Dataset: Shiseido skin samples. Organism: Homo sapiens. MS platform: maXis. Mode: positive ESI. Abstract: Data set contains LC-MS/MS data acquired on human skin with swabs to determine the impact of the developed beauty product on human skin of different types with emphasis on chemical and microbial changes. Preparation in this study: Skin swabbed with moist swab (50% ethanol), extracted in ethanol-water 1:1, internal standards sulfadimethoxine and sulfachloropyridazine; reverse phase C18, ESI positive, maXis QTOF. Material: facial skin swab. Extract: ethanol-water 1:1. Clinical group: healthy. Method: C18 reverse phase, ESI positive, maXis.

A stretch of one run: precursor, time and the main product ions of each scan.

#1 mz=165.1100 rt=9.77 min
80.947 [421] 96.921 [431] 124.078 [467] 125.068 [583] 125.083 [467] 137.107 [345] 148.086 [999] 149.068 [81]

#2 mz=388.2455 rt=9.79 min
82.945 [323] 223.068 [491] 254.120 [468] 283.164 [514] 294.073 [451] 302.170 [480] 342.323 [318] 342.768 [306] 345.342 [346] 371.225 [999] 372.220 [624] 386.135 [375] 386.279 [358]

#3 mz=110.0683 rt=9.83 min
99.512 [169] 110.069 [999]

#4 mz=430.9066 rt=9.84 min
158.964 [927] 226.951 [999] 228.039 [206] 298.046 [40]

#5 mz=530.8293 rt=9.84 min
158.961 [905] 162.051 [162] 192.018 [209] 226.948 [999] 256.114 [103] 264.905 [297] 291.871 [281] 292.878 [253] 294.941 [762] 296.868 [165] 305.998 [212] 324.890 [212] 325.980 [290] 349.265 [253] 418.909 [244] 462.957 [144] 484.726 [122] 511.250 [187] 511.298 [190] 527.832 [381] 528.316 [156] 529.175 [187]

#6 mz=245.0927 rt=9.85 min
107.965 [428] 124.085 [559] 185.106 [225] 197.987 [255] 245.096 [999]

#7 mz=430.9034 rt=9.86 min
158.961 [279] 175.152 [138] 226.951 [999] 227.946 [49] 234.888 [93] 264.838 [129] 272.883 [120] 276.988 [83] 293.238 [102] 294.940 [162] 296.145 [172] 302.985 [79] 303.150 [122] 383.149 [86] 413.258 [138] 415.237 [126]

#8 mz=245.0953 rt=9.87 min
107.966 [441] 124.087 [150] 126.010 [70] 185.888 [97] 218.161 [233] 226.951 [107] 245.098 [999]

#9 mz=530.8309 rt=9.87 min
90.977 [417] 142.933 [601] 158.966 [999] 184.889 [250] 226.950 [864] 314.864 [179] 320.826 [119] 328.089 [153] 345.181 [50] 348.188 [210] 363.933 [69] 381.927 [172] 382.864 [166] 512.279 [138]

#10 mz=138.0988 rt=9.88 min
96.078 [313] 138.101 [999]

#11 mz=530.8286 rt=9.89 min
122.980 [284] 124.976 [178] 132.991 [228] 142.937 [999] 158.965 [619] 206.127 [313] 206.870 [146] 226.947 [761] 227.086 [89] 227.749 [50] 266.849 [263] 293.005 [295] 314.852 [210] 398.804 [405] 406.838 [231] 463.921 [245] 464.989 [156] 493.782 [352] 511.278 [252] 511.344 [331] 528.985 [370]

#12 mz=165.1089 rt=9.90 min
107.060 [853] 124.084 [999] 124.106 [289] 125.082 [297] 126.067 [452] 148.073 [642]

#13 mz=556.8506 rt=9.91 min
90.981 [242] 143.936 [238] 216.926 [999] 216.952 [221] 218.920 [340] 222.905 [238] 226.949 [431] 274.957 [305] 284.826 [309] 302.829 [375] 317.004 [277] 353.819 [228] 354.897 [256] 376.908 [266] 416.871 [270] 420.971 [312] 444.870 [305] 448.839 [217] 462.755 [235] 471.020 [252] 488.787 [221] 512.870 [361]

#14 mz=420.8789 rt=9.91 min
115.076 [119] 158.965 [472] 191.137 [42] 216.919 [999] 226.948 [763] 240.916 [179] 253.877 [60] 308.899 [169] 352.893 [176] 352.950 [164] 353.892 [124] 354.990 [147] 372.720 [179]

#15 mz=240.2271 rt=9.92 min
85.101 [142] 159.090 [160] 182.106 [150] 221.147 [97] 240.229 [999]

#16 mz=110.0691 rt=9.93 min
99.926 [19] 110.071 [999]

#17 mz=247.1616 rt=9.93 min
96.080 [99] 124.086 [999] 124.129 [12] 125.087 [122] 145.075 [81] 165.089 [17] 186.107 [48] 190.109 [63] 204.230 [16] 206.135 [57] 230.137 [60] 247.161 [348]

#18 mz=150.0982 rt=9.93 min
82.965 [115] 92.054 [37] 93.044 [255] 109.077 [139] 110.083 [100] 133.074 [116] 134.069 [163] 148.076 [106] 150.100 [999]

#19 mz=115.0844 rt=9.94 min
114.067 [116] 114.090 [79] 115.087 [999] 115.126 [119]

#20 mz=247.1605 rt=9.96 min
97.071 [115] 124.056 [83] 124.086 [999] 126.126 [40] 142.943 [61] 148.961 [106] 182.889 [73] 189.103 [54] 207.958 [114] 208.920 [45] 212.920 [69] 222.944 [155] 229.070 [105] 229.135 [168]

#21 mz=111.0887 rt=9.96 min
79.017 [374] 85.929 [104] 88.004 [363] 88.022 [459] 89.004 [281] 97.008 [539] 97.027 [189] 97.954 [109] 98.007 [711] 98.961 [339] 99.012 [363] 100.012 [997] 100.031 [171] 101.012 [215] 106.014 [570] 109.017 [999] 109.074 [109] 111.090 [124]

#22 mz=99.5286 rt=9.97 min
77.998 [36] 79.018 [189] 79.996 [44] 80.014 [38] 84.943 [30] 84.994 [32] 87.005 [99] 88.023 [999] 89.002 [75] 96.008 [56] 97.009 [169] 97.028 [845] 98.007 [60]

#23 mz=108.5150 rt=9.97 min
77.997 [181] 87.004 [999] 88.002 [135] 88.024 [351] 89.024 [191] 89.965 [226] 90.951 [185] 91.023 [183] 96.007 [332] 97.009 [467] 98.013 [619] 98.961 [249] 100.957 [181] 106.014 [79] 107.013 [274]

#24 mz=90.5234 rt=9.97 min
79.015 [92] 79.030 [53] 88.023 [999]

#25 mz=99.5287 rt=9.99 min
79.000 [49] 79.017 [368] 81.019 [38] 82.022 [54] 87.003 [149] 88.023 [999] 88.965 [26] 89.020 [57] 90.011 [53] 91.023 [51] 96.009 [200] 97.006 [196] 97.030 [813]

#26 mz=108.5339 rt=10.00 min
86.007 [211] 87.004 [532] 89.005 [105] 89.964 [999] 90.945 [186] 96.008 [848] 98.020 [389] 98.977 [283] 100.030 [127]

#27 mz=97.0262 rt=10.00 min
78.997 [287] 87.003 [999] 97.028 [766]
